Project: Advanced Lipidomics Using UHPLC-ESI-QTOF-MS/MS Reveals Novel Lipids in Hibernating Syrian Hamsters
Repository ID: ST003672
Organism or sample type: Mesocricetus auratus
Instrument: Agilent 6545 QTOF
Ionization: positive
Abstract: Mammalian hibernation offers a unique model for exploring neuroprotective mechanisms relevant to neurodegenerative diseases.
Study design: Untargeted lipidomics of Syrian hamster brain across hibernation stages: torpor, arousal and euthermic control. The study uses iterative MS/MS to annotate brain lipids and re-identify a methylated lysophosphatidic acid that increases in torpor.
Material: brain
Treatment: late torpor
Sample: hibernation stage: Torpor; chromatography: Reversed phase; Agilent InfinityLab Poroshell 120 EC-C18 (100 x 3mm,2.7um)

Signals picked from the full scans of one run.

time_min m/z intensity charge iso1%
0.33 566.427 6.1e2 - -
0.33 401.348 4.6e2 - -
0.41 198.150 5.1e2 - -
0.41 172.115 4.7e2 - -
0.46 139.050 4.7e2 - -
0.49 138.055 4.8e2 - -
0.51 114.110 6.3e2 - -
0.53 170.118 5.2e2 - -
0.63 240.918 4.8e2 - -
0.68 300.289 5.0e2 - -
0.69 349.062 2.5e3 - -
0.69 443.305 1.4e3 1 35
0.69 423.337 7.8e2 - -
0.71 429.290 1.3e3 - -
0.71 395.305 7.9e2 - -
0.72 214.006 2.6e3 - -
0.72 248.113 2.2e3 - -
0.72 101.071 1.9e3 - -
0.72 247.140 1.9e3 - -
0.72 139.050 1.5e3 - -
0.72 184.072 1.1e3 - -
0.72 358.206 9.3e2 - -
0.72 116.107 8.3e2 - -
0.72 314.181 6.5e2 - -
0.72 152.071 6.4e2 - -
0.72 446.259 6.3e2 - -
0.72 402.232 5.9e2 - -
0.74 696.437 3.7e3 1 42
0.74 291.070 3.4e3 - -
0.74 198.088 2.6e3 - -
0.74 740.464 2.5e3 - -
0.74 365.105 2.4e3 - -
0.74 103.039 2.1e3 - -
0.74 112.051 1.9e3 - -
0.74 204.123 1.4e3 - -
0.74 190.106 1.4e3 - -
0.74 231.170 1.1e3 - -
0.74 229.155 1.1e3 - -
0.74 146.092 9.9e2 - -
0.74 206.102 5.7e2 - -
0.74 328.147 4.6e2 - -
0.76 629.314 3.3e3 - -
0.76 249.156 2.8e3 - -
0.76 415.253 2.4e3 - -
0.76 185.960 2.3e3 - -
0.76 115.050 2.1e3 - -
0.76 191.041 2.0e3 - -
0.76 104.992 1.9e3 - -
0.76 140.069 1.6e3 - -
0.76 459.281 1.2e3 - -
0.76 178.009 1.1e3 - -
0.76 163.152 1.1e3 - -
0.76 169.058 9.0e2 - -
0.76 475.324 5.7e2 - -
0.76 485.287 5.6e2 - -
0.76 177.112 5.6e2 - -
0.77 108.946 1.6e3 - -
0.77 112.896 1.5e3 - -
0.77 176.875 8.9e2 - -
0.77 244.957 8.6e2 - -
0.77 215.964 7.8e2 - -
0.77 101.060 5.8e2 - -
0.77 193.983 5.7e2 - -
0.79 192.123 2.7e3 - -
0.79 226.180 2.6e3 - -
0.79 152.106 2.5e3 - -
0.79 268.104 1.7e3 - -
0.79 232.129 1.7e3 - -
0.79 119.036 1.5e3 - -
0.79 110.035 1.5e3 - -
0.79 476.986 1.3e3 - -
0.79 217.105 1.1e3 - -
0.79 218.113 8.1e2 - -
0.79 167.090 7.0e2 - -
0.79 231.938 6.3e2 - -
0.79 441.189 6.1e2 - -
0.79 162.076 5.8e2 - -
0.79 158.154 4.7e2 - -
0.81 202.180 2.6e3 - -
0.81 188.070 1.1e3 - -
0.81 260.931 4.7e2 - -
0.81 166.054 4.6e2 - -
0.82 166.086 2.9e3 - -
0.82 182.081 9.7e2 - -
0.82 107.050 5.4e2 - -
0.84 178.108 1.7e3 - -
0.84 351.214 1.1e3 - -
0.86 128.071 6.5e2 - -
0.86 138.092 6.1e2 - -
0.86 161.096 5.1e2 - -
0.86 179.119 4.5e2 - -
0.87 144.927 2.5e3 - -
0.87 160.901 1.7e3 - -
0.87 180.903 5.6e2 - -
0.87 397.216 5.1e2 - -
0.89 317.215 7.7e2 - -
0.89 144.102 6.8e2 - -
0.91 228.196 2.9e3 1 19
0.91 318.276 2.0e3 - -
0.91 251.186 6.9e2 - -
